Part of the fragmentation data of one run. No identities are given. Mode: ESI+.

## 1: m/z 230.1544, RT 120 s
116.0713 Th, 39
118.0869 Th, 100
119.0948 Th, 42
128.9542 Th, 36
138.0924 Th, 42
145.9304 Th, 38
169.0150 Th, 34
183.1113 Th, 56
184.1098 Th, 63
196.1311 Th, 33

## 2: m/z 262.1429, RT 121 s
113.0864 Th, 50
120.0828 Th, 42
132.1010 Th, 100
150.0585 Th, 52
159.0894 Th, 60
160.9045 Th, 36
174.1087 Th, 39
198.1084 Th, 36
244.1187 Th, 71
245.1234 Th, 34

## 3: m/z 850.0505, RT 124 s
209.8333 Th, 39
293.2058 Th, 36
342.9032 Th, 35
500.9887 Th, 35
640.5449 Th, 44
648.5588 Th, 59
689.1406 Th, 49
770.8398 Th, 36
801.9033 Th, 47
808.0031 Th, 100

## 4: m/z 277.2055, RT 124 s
116.0689 Th, 45
120.0871 Th, 38
142.1182 Th, 41
188.0681 Th, 39
229.1151 Th, 39
258.2525 Th, 100
259.0994 Th, 36
269.7336 Th, 43
275.1012 Th, 45
275.1243 Th, 79

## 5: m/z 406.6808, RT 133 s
183.1093 Th, 50
184.1152 Th, 69
190.1374 Th, 54
290.1809 Th, 61
301.1281 Th, 100
362.1658 Th, 58
388.1601 Th, 61
403.2197 Th, 53
404.1794 Th, 53
404.4315 Th, 60

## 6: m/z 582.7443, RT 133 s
136.0790 Th, 75
225.0993 Th, 96
282.0943 Th, 68
316.0951 Th, 70
440.1746 Th, 72
525.2109 Th, 82
559.2615 Th, 72
564.2240 Th, 77
565.8278 Th, 100
572.8087 Th, 79

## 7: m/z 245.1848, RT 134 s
116.0647 Th, 52
132.0997 Th, 47
144.1016 Th, 41
148.1047 Th, 40
151.0695 Th, 45
168.1854 Th, 40
209.1882 Th, 51
228.1252 Th, 42
243.2344 Th, 52
245.1828 Th, 100

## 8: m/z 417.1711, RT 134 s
110.0696 Th, 32
138.0689 Th, 27
144.0658 Th, 27
170.0359 Th, 32
177.0757 Th, 31
322.9974 Th, 28
400.1320 Th, 27
412.8763 Th, 40
415.2658 Th, 29
417.1695 Th, 100

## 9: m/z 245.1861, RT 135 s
169.0124 Th, 50
185.0751 Th, 48
204.1127 Th, 54
208.0900 Th, 39
228.1613 Th, 41
237.1192 Th, 50
243.1332 Th, 40
243.1891 Th, 40
243.2276 Th, 49
245.1901 Th, 100

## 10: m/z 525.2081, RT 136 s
110.0697 Th, 37
360.1270 Th, 37
437.2313 Th, 40
443.6806 Th, 42
453.2100 Th, 44
471.1976 Th, 48
493.2324 Th, 35
512.2601 Th, 40
520.9774 Th, 48
525.2092 Th, 100

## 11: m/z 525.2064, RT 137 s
138.0923 Th, 18
237.2174 Th, 16
329.7061 Th, 20
415.9070 Th, 17
431.9372 Th, 18
482.0385 Th, 17
494.0152 Th, 17
516.0013 Th, 19
523.4471 Th, 21
525.2041 Th, 100

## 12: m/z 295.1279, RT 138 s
104.0629 Th, 26
118.0701 Th, 28
119.0491 Th, 29
120.0804 Th, 62
122.0692 Th, 27
129.0718 Th, 30
166.0843 Th, 85
216.9417 Th, 28
257.2406 Th, 25
278.0992 Th, 100

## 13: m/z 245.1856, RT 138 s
78.0638 Th, 86
129.0694 Th, 88
138.1293 Th, 57
144.1040 Th, 100
173.9170 Th, 86
198.9900 Th, 67
201.1238 Th, 91
223.2010 Th, 64
228.1913 Th, 90
243.2294 Th, 74

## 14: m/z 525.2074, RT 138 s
420.1592 Th, 10
431.4655 Th, 10
441.5324 Th, 11
499.8893 Th, 13
514.2198 Th, 11
521.7725 Th, 12
522.1981 Th, 11
522.2618 Th, 10
523.7019 Th, 10
525.2105 Th, 100

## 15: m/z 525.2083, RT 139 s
137.0861 Th, 24
385.1857 Th, 28
406.6638 Th, 27
441.5366 Th, 25
457.8954 Th, 29
492.4281 Th, 25
519.4293 Th, 28
520.7637 Th, 27
520.9045 Th, 31
525.2130 Th, 100

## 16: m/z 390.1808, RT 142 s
118.0631 Th, 93
124.0807 Th, 100
233.1456 Th, 97
261.1440 Th, 84
282.1242 Th, 84
285.2047 Th, 88
331.9323 Th, 90
371.6735 Th, 84
377.7028 Th, 100
387.7325 Th, 84

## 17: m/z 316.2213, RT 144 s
132.0370 Th, 22
136.9323 Th, 27
139.0857 Th, 25
188.0682 Th, 23
219.1312 Th, 22
220.0721 Th, 25
258.1489 Th, 28
299.1177 Th, 27
314.2062 Th, 20
316.2174 Th, 100

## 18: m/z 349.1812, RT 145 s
145.0230 Th, 31
153.0625 Th, 27
187.1414 Th, 30
232.0955 Th, 28
244.1274 Th, 27
265.1447 Th, 30
290.2487 Th, 30
296.1615 Th, 28
347.1366 Th, 34
349.1805 Th, 100

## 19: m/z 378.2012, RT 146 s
97.0761 Th, 81
186.0892 Th, 86
219.1048 Th, 88
301.9230 Th, 78
313.6970 Th, 76
341.1773 Th, 78
353.2111 Th, 80
358.1959 Th, 100
361.8742 Th, 78
364.1115 Th, 81

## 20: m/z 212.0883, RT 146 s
113.0209 Th, 100
125.9858 Th, 59
130.0685 Th, 98
137.0535 Th, 32
137.9123 Th, 16
155.9769 Th, 84
163.0425 Th, 86
196.1589 Th, 70

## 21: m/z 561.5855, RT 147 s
393.0771 Th, 87
511.2248 Th, 81
511.5848 Th, 84
527.2654 Th, 79
530.1074 Th, 81
545.6022 Th, 79
550.4991 Th, 100
554.5740 Th, 78
560.0579 Th, 87
561.5922 Th, 91

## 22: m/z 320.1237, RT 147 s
130.0632 Th, 52
144.0786 Th, 69
148.0950 Th, 55
189.1189 Th, 53
201.0251 Th, 52
205.0988 Th, 75
251.9068 Th, 50
257.1619 Th, 52
302.1088 Th, 100
312.1619 Th, 50

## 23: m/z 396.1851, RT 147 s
110.0739 Th, 51
120.0786 Th, 51
187.1060 Th, 97
213.0838 Th, 63
239.0879 Th, 61
349.6888 Th, 57
385.7093 Th, 58
392.9587 Th, 55
393.1940 Th, 57
394.2166 Th, 100

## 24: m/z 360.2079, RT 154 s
129.1044 Th, 89
132.0827 Th, 74
152.0545 Th, 68
166.1011 Th, 67
229.1197 Th, 100
240.1784 Th, 70
245.1308 Th, 76
261.1619 Th, 78
283.1815 Th, 71
340.6885 Th, 80

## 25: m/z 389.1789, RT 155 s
98.0590 Th, 23
130.9984 Th, 21
159.0868 Th, 24
201.1208 Th, 20
211.1501 Th, 22
243.1423 Th, 21
256.1731 Th, 24
361.2039 Th, 22
367.0602 Th, 22
389.1791 Th, 100

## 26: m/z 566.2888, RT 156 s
141.1021 Th, 31
317.1961 Th, 36
355.1471 Th, 25
361.2191 Th, 34
555.7598 Th, 34
556.3276 Th, 37
558.1177 Th, 35
559.9341 Th, 28
563.0468 Th, 32
566.2841 Th, 100

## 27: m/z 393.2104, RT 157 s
187.1150 Th, 20
233.7325 Th, 18
239.0908 Th, 17
263.1163 Th, 20
338.9309 Th, 20
352.6611 Th, 19
354.7086 Th, 19
357.1890 Th, 20
359.1267 Th, 19
393.2080 Th, 100

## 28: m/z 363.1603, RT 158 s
113.0781 Th, 16
120.0829 Th, 16
132.1057 Th, 16
171.1474 Th, 22
220.1549 Th, 16
231.1837 Th, 16
307.1641 Th, 16
329.1860 Th, 18
343.7187 Th, 21
363.1621 Th, 100

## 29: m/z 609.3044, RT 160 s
248.0865 Th, 35
287.0884 Th, 34
516.6166 Th, 39
552.0366 Th, 37
601.1747 Th, 37
603.5477 Th, 40
605.7755 Th, 33
607.0841 Th, 39
607.5253 Th, 36
609.3109 Th, 100

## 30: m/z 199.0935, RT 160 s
123.0167 Th, 34
129.0694 Th, 30
138.9450 Th, 25
151.0427 Th, 27
174.9581 Th, 33
174.9762 Th, 29
179.1423 Th, 38
180.9423 Th, 28
197.0821 Th, 31
199.0958 Th, 100

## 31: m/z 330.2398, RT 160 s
136.0746 Th, 100
158.1170 Th, 36
169.1334 Th, 63
171.1436 Th, 44
199.1403 Th, 49
201.1177 Th, 55
213.1628 Th, 49
231.1739 Th, 64
270.1111 Th, 41
328.2298 Th, 38

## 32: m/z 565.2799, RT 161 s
287.0959 Th, 13
364.1645 Th, 13
479.5814 Th, 16
502.8485 Th, 13
504.5236 Th, 14
511.2426 Th, 13
557.0090 Th, 14
562.4334 Th, 15
563.2267 Th, 13
565.2833 Th, 100

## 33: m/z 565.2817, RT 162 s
197.1048 Th, 15
217.1234 Th, 15
244.0058 Th, 15
319.1487 Th, 14
334.1805 Th, 14
521.7131 Th, 17
528.2662 Th, 15
554.4000 Th, 20
556.5530 Th, 17
565.2831 Th, 100

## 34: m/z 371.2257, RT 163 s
133.0847 Th, 100
146.0577 Th, 41
171.1172 Th, 46
192.8390 Th, 41
206.0953 Th, 42
215.1425 Th, 81
243.1516 Th, 45
258.1040 Th, 47
324.0600 Th, 42
336.2101 Th, 43

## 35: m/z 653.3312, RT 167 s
168.0847 Th, 16
553.0515 Th, 19
586.3055 Th, 16
589.3069 Th, 18
613.5790 Th, 18
620.0940 Th, 21
645.9617 Th, 17
651.1469 Th, 20
651.3163 Th, 17
653.3335 Th, 100

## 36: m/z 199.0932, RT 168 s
91.0390 Th, 28
125.0981 Th, 27
153.0894 Th, 26
156.9602 Th, 29
158.9603 Th, 38
174.9721 Th, 48
176.0231 Th, 26
176.9723 Th, 34
197.0756 Th, 37
199.0910 Th, 100

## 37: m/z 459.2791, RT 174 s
133.0874 Th, 48
214.1103 Th, 26
293.2126 Th, 30
302.8224 Th, 27
340.6735 Th, 33
415.2737 Th, 25
440.2576 Th, 32
456.9118 Th, 29
457.7573 Th, 33
459.2790 Th, 100

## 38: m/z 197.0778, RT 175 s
127.0826 Th, 23
139.0105 Th, 22
154.0537 Th, 16
156.9576 Th, 18
167.0359 Th, 16
174.9738 Th, 18
195.0646 Th, 21
195.0924 Th, 17
195.1183 Th, 19
197.0797 Th, 100

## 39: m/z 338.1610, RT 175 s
143.1140 Th, 11
177.0914 Th, 10
182.0520 Th, 12
229.0879 Th, 11
271.1769 Th, 12
288.2139 Th, 11
290.8045 Th, 13
295.2301 Th, 11
336.2136 Th, 11
338.1594 Th, 100

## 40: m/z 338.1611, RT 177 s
109.1027 Th, 21
166.0830 Th, 19
177.1085 Th, 18
202.0560 Th, 19
261.1472 Th, 18
267.1604 Th, 18
279.1763 Th, 18
313.2066 Th, 23
315.1151 Th, 18
338.1607 Th, 100

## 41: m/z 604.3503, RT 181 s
486.2683 Th, 15
525.3014 Th, 14
576.1136 Th, 13
587.3258 Th, 59
588.3262 Th, 27
600.8273 Th, 15
601.2437 Th, 17
601.6863 Th, 13
602.3406 Th, 14
604.3462 Th, 100

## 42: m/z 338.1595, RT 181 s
136.0602 Th, 7
143.1138 Th, 11
155.0692 Th, 8
166.0841 Th, 12
236.0261 Th, 7
303.7305 Th, 8
327.1629 Th, 8
327.6562 Th, 7
336.6554 Th, 7
338.1604 Th, 100

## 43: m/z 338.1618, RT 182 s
153.1017 Th, 9
177.1090 Th, 8
186.0889 Th, 10
187.0949 Th, 10
219.1176 Th, 9
272.1184 Th, 8
283.1746 Th, 12
284.1165 Th, 8
291.1373 Th, 8
338.1620 Th, 100

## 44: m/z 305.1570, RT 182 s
121.0447 Th, 27
126.9749 Th, 26
127.0332 Th, 30
128.0402 Th, 29
159.1219 Th, 27
220.0673 Th, 74
238.0773 Th, 100
250.3011 Th, 35
251.1552 Th, 25
271.3343 Th, 26

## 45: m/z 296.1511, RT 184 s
110.0738 Th, 16
122.0647 Th, 15
124.1560 Th, 16
155.0262 Th, 17
169.0822 Th, 14
185.1075 Th, 16
206.9058 Th, 15
231.0352 Th, 16
293.1377 Th, 17
296.1506 Th, 100

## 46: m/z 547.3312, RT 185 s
108.9449 Th, 26
115.9553 Th, 22
265.1605 Th, 36
503.3034 Th, 24
518.4949 Th, 23
525.5615 Th, 27
526.9998 Th, 25
545.2852 Th, 85
545.7737 Th, 42
547.3357 Th, 100

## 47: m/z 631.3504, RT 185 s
133.0894 Th, 31
333.6895 Th, 14
510.2031 Th, 14
522.7091 Th, 14
523.4420 Th, 13
606.2940 Th, 15
608.2952 Th, 15
627.5999 Th, 19
629.3161 Th, 22
631.3502 Th, 100

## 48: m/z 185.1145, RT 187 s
109.0986 Th, 12
141.9583 Th, 11
142.9641 Th, 2
145.1019 Th, 12
169.1234 Th, 9
183.0901 Th, 9
185.1138 Th, 100

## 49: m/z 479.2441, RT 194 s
281.1422 Th, 11
340.1742 Th, 16
344.2093 Th, 12
373.2022 Th, 13
407.4106 Th, 14
442.3650 Th, 12
459.2398 Th, 17
469.2336 Th, 12
472.2564 Th, 11
479.2436 Th, 100

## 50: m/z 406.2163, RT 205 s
133.0832 Th, 9
155.1006 Th, 8
175.0896 Th, 10
224.0193 Th, 8
276.1586 Th, 7
385.8574 Th, 13
403.8669 Th, 8
404.1997 Th, 21
404.7046 Th, 8
406.2154 Th, 100

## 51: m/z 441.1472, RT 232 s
162.0551 Th, 81
293.1819 Th, 98
296.1234 Th, 85
314.1550 Th, 89
392.6584 Th, 96
438.3036 Th, 89
438.4844 Th, 85
438.9846 Th, 100
439.2080 Th, 85
441.1488 Th, 89

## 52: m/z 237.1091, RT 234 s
107.0935 Th, 19
149.0920 Th, 18
157.1022 Th, 19
176.1207 Th, 19
195.0925 Th, 22
195.1329 Th, 17
216.1244 Th, 17
217.1937 Th, 17
235.1860 Th, 18
237.1100 Th, 100

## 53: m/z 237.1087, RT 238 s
75.9384 Th, 17
111.9717 Th, 8
195.1038 Th, 21
217.0708 Th, 23
224.9678 Th, 9
234.0856 Th, 23
235.0519 Th, 28
235.1221 Th, 21
235.2228 Th, 21
237.1093 Th, 100

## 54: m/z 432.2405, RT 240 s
96.0434 Th, 13
105.0703 Th, 15
125.0920 Th, 13
189.1259 Th, 13
210.9419 Th, 18
222.0890 Th, 16
293.2057 Th, 17
305.1218 Th, 20
414.2326 Th, 33
432.2415 Th, 100

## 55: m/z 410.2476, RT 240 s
120.0850 Th, 23
138.9683 Th, 19
261.0863 Th, 24
299.1144 Th, 29
317.2033 Th, 17
321.6711 Th, 23
360.2778 Th, 22
393.1792 Th, 17
408.1902 Th, 20
410.2522 Th, 100

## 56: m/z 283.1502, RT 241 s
110.0758 Th, 13
153.0500 Th, 11
185.1290 Th, 11
207.1749 Th, 10
226.1482 Th, 10
253.0670 Th, 9
261.2470 Th, 10
281.1332 Th, 14
281.1753 Th, 11
283.1501 Th, 100

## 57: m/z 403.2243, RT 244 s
199.1500 Th, 100
240.2031 Th, 78
244.1335 Th, 83
246.1840 Th, 80
251.1585 Th, 70
311.7293 Th, 75
338.2754 Th, 88
382.2263 Th, 66
387.2075 Th, 68
401.1997 Th, 78

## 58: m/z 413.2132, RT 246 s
151.0377 Th, 21
247.0841 Th, 19
251.1679 Th, 31
284.8317 Th, 29
298.6841 Th, 21
313.2174 Th, 20
397.1396 Th, 21
397.2427 Th, 21
411.2358 Th, 25
413.2118 Th, 100

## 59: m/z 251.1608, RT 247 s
123.0386 Th, 5
207.1006 Th, 6
227.1462 Th, 5
231.1381 Th, 8
233.1455 Th, 5
241.0833 Th, 6
243.8785 Th, 5
249.0873 Th, 6
249.1466 Th, 30
251.1626 Th, 100

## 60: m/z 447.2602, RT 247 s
181.0251 Th, 49
202.9570 Th, 42
239.0877 Th, 41
291.1943 Th, 59
301.1658 Th, 38
309.2036 Th, 42
359.2323 Th, 42
401.1239 Th, 57
407.1254 Th, 49
447.2549 Th, 100

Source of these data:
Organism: Homo sapiens
Mass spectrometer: maXis
Preparation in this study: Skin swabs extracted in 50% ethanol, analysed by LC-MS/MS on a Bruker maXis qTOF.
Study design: Skin swab samples were collected from 17 facial spots of one volunteer every day for 10 days to map the skin surface chemistry over time. Beauty products used by the subject were also analysed to relate skin molecules to product exposure.
Time: day 10
Material: facial skin swab
Study: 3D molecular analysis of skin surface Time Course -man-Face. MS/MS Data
